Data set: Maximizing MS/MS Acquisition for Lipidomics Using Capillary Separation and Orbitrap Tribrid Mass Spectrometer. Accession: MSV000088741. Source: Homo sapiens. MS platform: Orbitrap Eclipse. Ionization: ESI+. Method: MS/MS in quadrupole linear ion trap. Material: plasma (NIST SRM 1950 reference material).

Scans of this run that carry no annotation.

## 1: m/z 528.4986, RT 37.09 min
[510.3701,0.06] [402.7390,0.03] [184.0830,0.11] [176.9190,0.03] [163.0961,0.02] [160.9961,0.03] [104.1250,0.08] [102.1011,1.00] [82.9560,0.03] [57.0370,0.03]

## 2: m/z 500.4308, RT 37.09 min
[483.4070,0.04] [444.1911,0.10] [437.2000,0.04] [428.1941,0.02] [203.1160,0.12] [185.1330,0.06] [102.0770,0.04] [74.0411,1.00] [58.9490,0.04] [55.9471,0.03]

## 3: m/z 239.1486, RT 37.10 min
[237.0750,1.00] [220.0210,0.30] [201.1981,0.18] [195.1880,0.18] [163.0121,0.17] [161.1360,0.19] [148.9600,0.23] [135.1750,0.19] [123.1190,0.15] [121.0801,0.20]
[111.0240,0.19] [107.0400,0.16] [104.9990,0.18] [95.0360,0.27] [81.0100,0.15] [58.9680,0.38] [56.9880,0.29] [54.9710,0.14]

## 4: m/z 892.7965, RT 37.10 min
[892.8030,0.40] [807.6190,0.31] [603.6331,0.48] [599.4850,0.84] [597.7630,0.47] [595.6110,1.00] [575.4570,0.42] [337.3680,0.29] [261.1480,0.19] [184.1110,0.27]
[161.1260,0.25] [147.0040,0.30] [119.0711,0.22] [109.0430,0.20] [107.1250,0.28] [95.0501,0.42] [83.0480,0.26] [81.0290,0.24]

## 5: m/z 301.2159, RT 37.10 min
[283.1640,0.82] [255.1291,1.00] [241.9411,0.38] [213.1620,0.34] [211.0241,0.29] [198.9710,0.29] [187.0950,0.37] [173.1401,0.72] [159.0190,0.31] [144.9991,0.40]
[133.1070,0.57] [123.0941,0.48] [113.0930,0.40] [99.0540,0.39] [97.0611,0.33] [94.9490,0.43] [57.0251,0.66] [55.0431,0.47]

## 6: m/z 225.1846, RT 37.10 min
[211.0271,0.03] [208.9780,0.04] [207.0210,0.03] [197.0670,0.03] [183.0830,0.02] [169.0480,0.03] [165.1530,0.02] [147.0480,0.09] [137.1550,0.03] [123.0841,0.03]
[105.1070,0.53] [95.0650,0.04] [83.0731,0.02] [81.0370,0.37] [78.9800,0.14] [69.0470,0.04] [56.9450,0.06] [54.9120,1.00]

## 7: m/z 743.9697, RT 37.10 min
[701.9460,0.12] [620.8331,1.00] [578.6640,0.09] [538.8970,1.00] [526.1060,0.16] [525.7510,0.12] [511.7851,0.78] [497.4890,0.09] [496.7820,0.54] [469.7090,0.29]
[454.7660,0.54] [441.8251,0.14] [412.7231,0.54] [400.6690,0.09] [356.6960,0.14] [354.9861,0.10] [271.1140,0.10] [184.1150,0.28]

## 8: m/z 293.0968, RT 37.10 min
[274.9940,0.04] [251.2920,0.05] [197.1300,0.18] [191.0271,0.06] [181.0101,0.06] [177.1530,0.03] [148.9590,0.18] [137.0730,0.03] [134.9550,0.04] [123.0301,1.00]
[108.9950,0.04] [101.1121,0.59] [97.0510,0.03] [95.0691,0.05] [81.0660,0.04] [71.0210,0.06] [58.9580,0.06] [57.0250,0.11]

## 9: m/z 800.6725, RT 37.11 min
[577.6080,0.31] [527.4481,0.14] [520.4531,0.02] [502.4911,0.03] [501.8611,0.03] [501.3750,0.05] [264.2320,0.10] [185.0240,0.08] [184.0110,1.00] [161.1770,0.11]
[124.9610,0.02] [86.0520,0.04]

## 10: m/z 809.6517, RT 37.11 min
[750.6071,0.13] [626.5930,0.24] [625.5870,0.02] [604.5880,0.05] [185.0511,0.14] [184.0150,1.00] [146.9870,0.06] [124.9800,0.02] [86.0370,0.06]

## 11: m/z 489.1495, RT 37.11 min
[471.1400,0.16] [447.2200,0.15] [433.3710,0.18] [429.1711,0.11] [419.0220,0.68] [411.0981,0.90] [401.0691,0.38] [393.0040,0.15] [377.2460,0.37] [328.1860,0.13]
[246.0590,0.12] [212.9720,0.10] [123.0060,0.62] [118.9600,0.20] [105.0370,1.00] [91.1071,0.15] [74.0541,0.12] [72.9730,0.16]

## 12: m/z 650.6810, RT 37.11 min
[632.7280,0.83] [614.7310,0.08] [583.0070,0.11] [550.9980,0.26] [524.1600,0.05] [523.7881,0.10] [508.9160,0.15] [482.0310,0.04] [466.9790,0.17] [424.8380,0.13]
[398.7960,0.04] [382.9911,0.04] [368.3160,0.26] [300.3580,0.17] [282.2770,1.00] [264.2680,0.99] [252.2421,0.05] [184.1441,0.04]

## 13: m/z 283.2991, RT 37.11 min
[142.0410,1.00] [88.0620,0.34] [54.9831,0.11]

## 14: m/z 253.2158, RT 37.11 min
[211.0760,0.20] [196.9751,1.00] [179.0510,0.36] [140.9910,0.58] [137.1080,0.20] [133.0780,0.19] [123.0830,0.38] [118.9170,0.19] [111.0991,0.23] [109.0550,0.27]
[99.0130,0.87] [97.0160,0.24] [94.9790,0.38] [81.0460,0.33] [70.9690,0.22] [68.9870,0.36] [56.9520,0.73] [55.0110,0.24]

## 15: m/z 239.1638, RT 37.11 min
[221.0701,1.00] [211.0870,0.12] [193.0510,0.14] [148.9160,0.15] [136.9520,0.12] [133.0181,0.17] [123.0101,0.21] [109.0431,0.19] [105.0270,0.51] [95.1050,0.27]
[91.0210,0.62] [89.0631,0.30] [83.0570,0.14] [81.0230,0.17] [73.0340,0.38] [71.0140,0.14] [68.9470,0.16] [56.9260,0.51]

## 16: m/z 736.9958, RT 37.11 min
[701.6240,0.22] [659.0751,1.00] [658.7720,0.37] [620.1060,0.31] [619.0361,0.21] [617.1980,0.21] [616.8351,0.53] [553.0780,0.55] [537.9680,0.24] [525.9510,0.42]
[484.8610,0.35] [469.0401,0.29] [468.7200,0.32] [442.8681,0.27] [426.8860,0.46] [384.7210,0.56] [356.7280,0.37] [183.9080,0.36]

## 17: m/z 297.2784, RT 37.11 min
[283.1400,0.22] [281.0700,0.19] [229.0710,0.17] [227.0081,1.00] [225.9901,0.24] [225.0430,0.31] [121.1060,0.15] [97.0930,0.20] [95.0730,0.16] [93.0090,0.17]
[91.0650,0.27] [83.0251,0.18] [81.0350,0.19] [72.9690,0.25] [71.0290,0.19] [69.0220,0.18] [56.9851,0.31] [54.9840,0.35]

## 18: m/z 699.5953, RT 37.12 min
[699.6000,0.47] [369.9910,0.17] [313.0511,0.18] [299.1190,0.27] [296.3160,0.19] [296.0060,0.21] [295.1070,0.44] [239.9690,0.31] [239.0710,0.82] [227.0200,0.20]
[226.0660,0.39] [224.9780,0.98] [222.0271,0.38] [221.1300,0.78] [167.0870,0.22] [104.9900,1.00] [85.0281,0.24] [70.9950,0.26]

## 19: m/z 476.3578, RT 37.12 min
[381.3800,0.29] [369.1920,0.73] [355.0811,0.14] [339.3470,0.06] [312.9920,0.10] [298.9840,0.91] [295.1541,0.82] [285.1380,0.09] [280.9920,0.20] [239.0891,1.00]
[226.9700,0.13] [225.0461,0.88] [221.0710,0.81] [167.0101,0.47] [149.0390,0.56] [117.1141,0.07] [91.0760,0.10] [72.9230,0.15]

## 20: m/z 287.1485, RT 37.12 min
[269.2241,0.29] [268.7910,0.13] [213.2400,0.14] [163.0440,0.13] [161.0310,0.24] [149.0421,0.17] [135.0610,0.14] [125.0860,0.21] [123.0990,0.26] [117.0970,0.15]
[109.1120,0.21] [99.0650,1.00] [95.1150,0.15] [84.9870,0.12] [81.0430,0.16] [69.0321,0.55] [56.9851,0.19] [54.9500,0.24]

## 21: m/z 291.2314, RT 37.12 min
[273.0871,0.17] [249.0850,0.16] [245.1260,0.10] [231.2620,0.13] [213.1921,0.16] [197.1010,0.33] [193.1560,0.15] [137.0450,0.10] [133.1310,0.12] [123.1340,0.24]
[121.0001,1.00] [104.9990,0.39] [94.9990,0.16] [89.0691,0.11] [83.0110,0.19] [81.0261,0.17] [58.9920,0.19] [57.0470,0.39]

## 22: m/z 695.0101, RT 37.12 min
[634.1200,0.10] [588.0400,0.09] [555.8571,0.45] [528.9660,0.15] [429.8840,0.08] [369.0610,0.62] [355.3890,0.14] [313.0900,0.15] [299.0421,0.73] [295.0700,0.82]
[280.9680,0.16] [239.0531,1.00] [227.0100,0.20] [225.1451,0.92] [221.0170,0.69] [167.0661,0.27] [148.9440,0.36] [91.0430,0.09]

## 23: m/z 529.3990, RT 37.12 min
[511.4530,0.18] [258.0540,0.02] [184.0430,1.00] [145.0990,0.02] [104.0061,0.65]

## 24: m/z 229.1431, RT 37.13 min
[183.0610,0.04] [150.9770,0.09] [147.0770,0.04] [142.0710,0.07] [114.0851,0.21] [109.1040,0.08] [108.0480,0.16] [104.9870,0.06] [100.0451,1.00] [96.9720,0.09]
[95.1280,0.11] [88.0490,0.15] [83.0060,0.13] [81.0910,0.05] [71.0561,0.06] [69.0230,0.30] [56.9081,0.09] [55.0470,0.20]

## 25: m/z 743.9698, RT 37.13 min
[623.2131,0.14] [622.7630,0.21] [622.0220,0.05] [541.1490,0.11] [540.7430,0.13] [540.0370,0.04] [527.7570,0.08] [514.1400,0.05] [513.7050,0.09] [498.8621,0.08]
[471.6930,0.14] [456.8680,0.08] [454.7050,0.04] [429.6570,0.04] [414.7740,0.09] [354.8791,0.04] [286.3440,1.00] [184.1041,0.40]

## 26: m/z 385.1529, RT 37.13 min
[358.8260,0.31] [331.1630,0.20] [301.0140,0.27] [298.1991,0.21] [297.1340,0.16] [246.1390,0.15] [240.9770,0.54] [239.0581,0.30] [228.9831,0.25] [227.0311,1.00]
[225.8720,0.36] [225.0300,0.71] [223.0270,0.35] [221.0570,0.20] [169.0821,0.16] [148.9451,0.26] [91.0700,0.36] [72.9920,0.30]

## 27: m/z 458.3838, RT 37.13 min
[440.4330,0.06] [387.2530,0.07] [315.1200,0.07] [217.0780,0.10] [203.0980,0.51] [199.0300,0.16] [185.0490,0.09] [181.0260,0.36] [171.1460,0.06] [153.0060,0.21]
[142.9740,0.06] [139.1320,0.07] [127.0670,1.00] [109.0550,0.20] [87.0791,0.06] [81.0060,0.07] [71.0080,0.08] [56.9840,0.08]

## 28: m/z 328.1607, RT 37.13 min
[310.2670,0.04] [286.1100,0.04] [250.8071,0.04] [243.9371,0.03] [239.0850,1.00] [233.0711,0.05] [225.1180,0.29] [220.9960,0.71] [153.9720,0.06] [153.1350,0.04]
[111.1530,0.05] [99.0051,0.20] [91.0800,0.07] [90.0500,0.06] [72.9721,0.09] [70.9250,0.04] [69.0240,0.04] [57.0430,0.11]

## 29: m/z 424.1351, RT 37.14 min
[382.2870,0.08] [381.6870,0.09] [354.0470,0.05] [353.0820,0.12] [352.3900,0.08] [324.1261,0.09] [285.0880,0.06] [239.0981,0.08] [172.8931,0.06] [155.2020,0.06]
[143.0821,0.08] [132.9900,0.06] [121.1180,0.08] [108.9900,0.05] [99.0001,1.00] [73.0521,0.06] [68.9540,0.07] [56.9120,0.09]

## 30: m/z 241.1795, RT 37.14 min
[223.1110,0.72] [213.2100,0.26] [184.9690,0.38] [181.0611,0.32] [157.1160,0.35] [149.1101,0.31] [135.1150,0.28] [121.0981,0.31] [111.0470,0.37] [109.0170,0.25]
[104.9881,0.53] [97.1160,0.48] [95.0161,0.38] [85.1200,0.41] [83.1010,0.64] [81.1170,0.34] [69.0090,0.92] [56.9870,1.00]
